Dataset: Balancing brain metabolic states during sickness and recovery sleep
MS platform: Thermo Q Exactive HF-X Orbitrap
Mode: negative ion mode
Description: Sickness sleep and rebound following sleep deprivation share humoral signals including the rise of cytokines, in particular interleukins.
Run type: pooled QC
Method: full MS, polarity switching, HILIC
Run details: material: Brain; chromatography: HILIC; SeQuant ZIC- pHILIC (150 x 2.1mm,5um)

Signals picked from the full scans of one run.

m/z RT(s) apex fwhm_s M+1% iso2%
96.969 818 2.5e6 10 - -
89.024 818 1.1e6 13 - -
156.950 818 3.8e5 44 - -
112.051 819 2.0e6 17 - -
73.029 819 1.8e6 13 - -
174.975 819 1.3e6 18 - -
156.949 819 3.1e5 24 - -
101.061 821 4.4e6 16 - -
138.020 821 3.5e6 9 - -
238.921 821 5.6e5 6 - -
238.897 821 4.8e5 10 - -
121.029 823 3.9e6 25 - -
84.009 823 1.8e6 11 - -
414.855 823 1.4e6 11 - -
478.791 823 7.5e5 7 - -
174.938 824 1.2e6 13 - -
512.832 824 6.1e5 13 - -
174.974 824 4.9e5 4 - -
93.034 826 3.9e6 12 - -
132.270 826 3.7e5 10 - -
94.990 827 2.8e6 7 - -
198.908 828 9.7e5 8 - -
209.893 828 3.1e5 11 - -
398.824 829 3.5e6 10 - -
129.092 829 2.5e6 7 - -
112.051 829 1.9e6 4 - -
156.942 829 3.9e5 13 - -
494.822 830 1.9e6 9 - -
84.009 830 1.8e6 16 5 -
174.952 830 1.3e6 26 - -
670.787 830 1.2e6 10 - -
173.104 831 1.4e6 6 - -
516.804 831 3.7e5 9 - -
156.943 832 3.3e5 8 - -
89.024 833 1.1e6 20 - -
219.175 834 3.7e6 33 - -
174.975 834 1.2e6 6 - -
174.969 834 3.6e5 24 - -
96.969 836 2.4e6 7 - -
166.994 836 1.4e6 38 - -
173.104 837 2.5e6 10 5 -
129.092 837 2.4e6 8 - -
131.082 837 4.2e5 12 - -
183.112 838 1.8e6 12 - -
73.029 840 1.9e6 24 - -
174.938 840 1.4e6 12 - -
138.093 840 3.0e5 11 - -
94.990 841 3.6e6 10 - -
176.961 841 2.2e6 21 - -
214.936 841 1.6e6 6 - -
134.047 841 1.3e6 38 - -
156.930 841 4.2e5 13 - -
966.796 841 3.7e5 38 - -
156.942 841 3.2e5 18 - -
112.051 842 1.9e6 21 - -
174.944 842 3.3e5 15 - -
121.029 843 4.2e6 17 - -
96.969 845 2.6e6 13 - -
174.975 845 1.3e6 7 - -
157.123 846 4.4e6 38 - -
101.061 846 4.1e6 26 - -
138.019 846 3.8e6 18 - -
94.990 846 3.5e6 4 - -
214.936 846 1.5e6 12 - -
176.961 847 2.3e6 29 - -
93.001 847 8.4e5 40 - -
96.960 847 3.5e5 100 - -
94.990 848 3.4e6 12 - -
73.029 848 2.0e6 4 5 -
878.814 848 8.5e5 109 - -
156.962 848 3.9e5 9 - -
156.950 848 3.7e5 30 - -
156.931 848 3.3e5 8 - -
93.034 849 3.9e6 24 - -
174.953 849 1.1e6 30 - -
121.029 850 4.1e6 9 - -
174.938 850 1.2e6 7 - -
89.024 850 9.8e5 15 - -
143.108 852 3.4e6 6 - -
174.937 854 1.1e6 7 - -
174.975 855 1.2e6 15 - -
93.001 855 8.2e5 13 - -
350.933 855 3.6e5 69 - -
121.029 856 3.8e6 3 - -
157.123 857 4.3e6 8 - -
87.045 857 3.2e6 15 - -
112.051 857 1.9e6 11 - -
73.029 857 1.8e6 9 - -
84.009 857 1.7e6 13 - -
94.990 859 3.1e6 4 - -
174.937 859 1.2e6 7 - -
96.969 860 2.5e6 17 - -
156.942 861 4.2e5 24 - -
157.123 864 4.4e6 10 - -
78.959 864 4.2e6 4 - -
94.990 864 3.2e6 7 - -
121.029 865 4.1e6 11 - -
143.108 865 3.4e6 16 - -
89.024 865 1.2e6 4 - -
174.938 866 1.1e6 6 - -
174.962 866 5.7e5 15 - -
252.934 866 4.3e5 192 - -
138.020 867 3.8e6 8 - -
219.175 867 3.8e6 13 - -
96.970 868 2.4e6 8 - -
350.908 868 3.8e5 31 - -
106.041 868 3.8e5 8 - -
174.952 869 1.4e6 15 - -
156.944 869 8.0e5 7 - -
157.123 870 4.3e6 6 - -
78.959 870 4.2e6 13 - -
94.981 872 4.6e6 7 - -
121.029 872 3.9e6 7 - -
219.175 872 3.8e6 10 - -
138.020 872 3.5e6 11 - -
174.961 872 1.3e6 38 - -
89.024 872 1.1e6 15 - -
174.938 873 1.1e6 6 - -
156.950 873 4.0e5 33 - -
174.965 873 2.9e5 49 - -
143.108 876 3.2e6 6 - -
174.975 876 1.2e6 17 - -
93.001 877 8.6e5 17 - -
84.009 878 1.6e6 17 - -
156.963 878 3.0e5 15 - -
106.041 878 3.0e5 13 - -
89.024 879 1.1e6 12 - -
174.976 879 8.1e5 8 - -
88.040 879 4.5e5 92 - -
121.029 881 4.3e6 15 - -
101.061 881 4.2e6 26 - -
93.035 881 3.9e6 11 - -
219.175 881 3.7e6 6 - -
112.052 881 1.9e6 10 - -
166.994 881 1.2e6 25 - -
78.959 882 4.3e6 6 - -
94.990 882 3.0e6 8 - -
176.961 882 2.0e6 21 - -
171.139 882 1.5e6 232 - -
392.877 882 1.5e6 119 - -
374.866 882 7.7e5 114 - -
87.045 883 3.2e6 20 - -
219.175 886 3.6e6 8 - -
73.029 886 2.1e6 22 - -
112.051 886 1.9e6 4 - -
84.009 886 1.7e6 6 - -
174.952 886 1.2e6 20 - -
174.938 886 1.2e6 8 - -
156.930 886 3.7e5 20 - -
78.959 887 4.0e6 13 - -
94.990 887 2.7e6 4 - -
96.969 887 2.4e6 8 - -
171.139 887 1.6e6 18 - -
134.047 887 1.3e6 13 - -
358.906 887 7.9e5 249 - -
129.092 888 2.4e6 4 - -
157.123 891 4.5e6 18 - -
121.029 891 4.3e6 6 - -
84.009 891 1.7e6 7 - -
143.108 892 3.5e6 19 - -
73.029 893 1.9e6 11 - -
89.024 895 1.1e6 10 - -
157.123 896 4.5e6 12 - -
219.175 897 3.7e6 9 - -
112.052 897 1.9e6 18 6 -
238.892 899 2.4e6 10 - -
106.041 899 3.0e5 7 - -
93.034 900 4.0e6 10 - -
138.020 900 3.6e6 8 - -
129.092 900 2.5e6 16 - -
96.970 900 2.4e6 15 - -
84.009 900 1.7e6 10 - -
121.029 901 4.3e6 10 - -
550.830 901 8.3e5 112 - -
87.045 902 3.2e6 20 - -
94.990 903 3.0e6 28 - -
174.952 903 1.3e6 34 - -
174.936 903 5.3e5 4 - -
350.908 903 4.1e5 29 - -
156.962 903 3.3e5 7 - -
89.024 904 9.7e5 9 - -
101.061 905 4.1e6 4 - -
214.937 905 1.4e6 8 - -
174.939 905 1.0e6 7 - -
78.959 906 4.2e6 8 - -
219.175 908 3.8e6 18 - -
112.051 908 1.9e6 25 - -
121.029 909 4.1e6 11 - -
790.832 909 5.4e5 106 17 -
156.961 909 3.3e5 7 - -
96.969 910 2.5e6 3 - -
84.009 911 1.6e6 9 - -
214.937 912 1.4e6 19 - -
174.961 912 1.3e6 24 - -
174.938 912 1.1e6 7 - -
350.933 912 4.0e5 50 - -
156.930 912 3.5e5 12 - -
174.964 912 3.4e5 14 - -
156.950 913 3.7e5 24 - -
138.020 914 3.8e6 20 - -
174.936 914 6.6e5 5 - -
78.959 915 4.0e6 30 - -
129.092 915 2.5e6 11 - -
73.029 915 1.9e6 19 - -
89.024 915 1.4e6 8 5 -
156.962 915 3.6e5 10 - -
174.973 918 4.5e5 7 - -
174.952 919 1.2e6 39 - -
626.840 919 3.0e5 18 - -
121.029 920 4.2e6 8 - -
101.061 920 4.2e6 18 - -
93.034 920 4.2e6 32 - -
96.969 920 2.5e6 28 - -
174.975 920 1.1e6 10 - -
171.139 921 1.6e6 24 - -
179.056 921 8.6e5 39 - -
84.009 923 1.8e6 7 - -
174.937 924 1.0e6 9 - -
89.024 924 9.4e5 12 - -
156.943 924 3.4e5 33 - -
87.045 926 3.3e6 33 - -
129.092 926 2.5e6 8 - -
156.961 926 3.3e5 14 - -
138.019 927 3.7e6 15 - -
84.009 927 1.7e6 6 - -
121.029 928 4.3e6 21 - -
73.029 928 2.0e6 28 - -
174.938 928 9.6e5 10 - -
151.040 928 7.3e5 321 - -
219.175 930 3.9e6 7 - -
143.108 932 3.4e6 14 - -
214.937 932 1.4e6 20 - -
96.969 933 2.5e6 12 - -
801.822 933 3.3e5 19 - -
350.910 933 3.2e5 8 - -
156.931 933 3.1e5 21 - -
174.953 935 1.1e6 20 - -
174.961 935 1.1e6 20 - -
174.974 936 9.4e5 6 - -
174.962 937 6.3e5 12 - -
89.024 940 1.0e6 12 - -
174.937 940 9.5e5 10 - -
101.061 941 4.2e6 28 - -
129.092 941 2.4e6 7 - -
171.139 941 1.6e6 8 - -
174.975 941 1.0e6 18 - -
713.840 941 3.2e5 11 - -
548.866 942 3.7e6 9 4 3
94.990 942 2.7e6 14 - -
84.009 942 1.5e6 7 - -
724.832 942 9.3e5 7 - -
174.964 942 4.9e5 6 - -
78.959 944 3.6e6 23 - -
89.024 944 9.6e5 6 - -
95.980 944 4.4e5 73 - -
812.813 944 3.0e5 6 - -
636.849 944 2.9e5 6 - -
823.805 944 2.9e5 5 - -
138.020 945 3.4e6 15 - -
570.848 945 2.1e6 7 - -
144.975 945 1.4e6 5 - -
234.923 945 9.4e5 121 - -
174.953 945 8.7e5 10 - -
746.814 945 6.2e5 6 - -
647.840 945 3.5e5 6 - -
394.884 946 4.2e6 8 3 3
592.831 946 2.0e6 6 - -
614.813 946 1.3e6 7 - -
122.967 946 6.0e5 3 - -
768.796 946 5.2e5 6 - -
790.777 946 4.0e5 5 - -
658.831 946 3.3e5 5 - -
669.822 946 3.1e5 6 - -
416.866 947 3.7e6 6 3 -
258.913 947 3.4e6 5 - -
636.795 947 1.3e6 6 - -
188.939 947 8.4e5 3 - -
438.848 948 2.7e6 7 - -
228.932 948 2.4e6 3 - -
460.830 948 1.8e6 6 - -
84.009 948 1.6e6 6 - -
427.857 948 1.0e6 6 - -
537.822 948 7.8e5 5 - -
680.759 948 6.8e5 5 - -
548.813 948 6.3e5 5 - -
478.841 948 5.4e5 6 - -
559.804 948 5.3e5 5 - -
328.884 948 4.2e5 7 - -
339.875 948 4.1e5 6 - -
647.786 948 3.6e5 5 - -
324.885 949 2.5e6 18 - -
403.848 949 8.7e5 6 - -
116.928 949 8.7e5 126 - -
392.858 949 8.5e5 6 - -
414.840 949 7.8e5 6 - -
291.899 949 6.5e5 6 - -
500.823 949 6.4e5 7 - -
471.821 949 6.1e5 6 - -
535.795 949 6.1e5 6 - -
566.795 949 6.1e5 6 - -
581.786 949 6.0e5 5 - -
570.795 949 5.7e5 5 - -
482.813 949 5.6e5 5 - -
359.872 949 5.4e5 6 - -
544.813 949 5.2e5 7 - -
702.741 949 5.2e5 5 - -
524.803 949 4.6e5 5 - -
603.768 949 4.5e5 5 - -
412.854 949 4.2e5 5 - -
282.894 949 3.3e5 6 - -
592.777 949 3.3e5 5 - -
423.845 949 3.3e5 5 - -
350.866 949 3.1e5 7 - -
430.849 950 1.9e6 18 - -
399.849 950 1.9e6 8 - -
346.867 950 1.7e6 7 - -
388.858 950 1.4e6 6 - -
419.845 950 1.4e6 8 - -
335.876 950 1.1e6 7 - -
478.812 950 1.0e6 6 - -
467.822 950 9.1e5 7 - -
456.831 950 8.9e5 6 - -
531.795 950 7.3e5 6 - -
520.804 950 6.7e5 6 - -
366.863 950 6.2e5 8 - -
584.777 950 5.5e5 7 - -
551.791 950 4.8e5 6 - -
588.777 950 4.7e5 6 - -
546.786 950 4.4e5 6 - -
599.768 950 4.0e5 5 - -
302.890 950 3.5e5 7 - -
404.870 950 3.1e5 19 - -
606.787 950 3.1e5 6 - -
364.877 951 2.1e6 19 - -
452.831 951 1.8e6 8 - -
470.841 951 1.5e6 17 - -
140.978 951 1.4e6 5 - -
505.813 951 1.3e6 9 - -
525.809 951 1.3e6 8 - -
472.827 951 1.2e6 9 - -
536.813 951 1.2e6 17 - -
637.760 951 4.9e5 7 - -
578.792 951 4.9e5 8 - -
690.741 951 4.5e5 6 - -
604.773 951 4.3e5 7 - -
573.786 951 3.8e5 6 - -
657.755 951 3.4e5 6 - -
194.906 951 3.1e5 11 - -
340.881 953 2.0e6 15 - -
206.950 953 1.5e6 5 - -
320.885 953 1.4e6 16 - -
558.795 953 1.3e6 12 - -
89.024 953 1.2e6 35 - -
611.778 953 8.8e5 7 - -
287.899 953 8.0e5 16 - -
631.774 953 7.2e5 8 - -
717.743 953 5.1e5 12 - -
600.787 953 4.8e5 9 - -
642.779 953 4.8e5 13 - -
790.721 953 3.0e5 15 - -
427.351 953 2.9e5 15 - -
373.867 954 2.8e6 15 - -
426.849 954 2.6e6 16 - -
664.760 954 1.1e6 8 - -
532.814 954 6.1e5 15 - -
770.725 954 6.0e5 8 - -
684.757 954 4.9e5 7 - -
647.439 954 4.5e5 6 - -
393.863 955 2.9e6 16 - -
446.846 955 2.6e6 13 5 -
479.831 955 2.3e6 13 - -
585.796 955 1.7e6 12 10 -
171.139 955 1.7e6 26 - -
638.778 955 1.5e6 12 - -
521.823 955 1.4e6 13 - -
658.775 955 9.8e5 18 - -
744.744 955 9.3e5 12 - -
764.739 955 4.7e5 11 - -
753.404 955 3.9e5 8 - -
788.725 955 3.6e5 12 - -
680.770 955 3.4e5 10 - -
613.799 955 3.2e5 11 - -
737.738 955 3.0e5 10 - -
691.761 956 1.3e6 12 - -
499.828 956 9.7e5 15 - -
711.757 956 8.2e5 11 - -
627.788 956 4.3e5 11 - -
771.404 956 4.2e5 9 - -
643.449 957 4.0e5 11 - -
714.092 957 3.7e5 8 - -
468.841 957 3.4e5 13 - -
560.316 957 3.4e5 9 - -
802.055 957 3.1e5 9 - -
236.931 958 3.3e6 21 - -
124.001 958 1.2e6 17 - -
700.762 958 7.1e5 10 - -
314.900 958 6.9e5 11 - -
526.828 958 6.8e5 10 - -
736.083 958 6.2e5 10 - -
930.691 958 5.6e5 9 - -
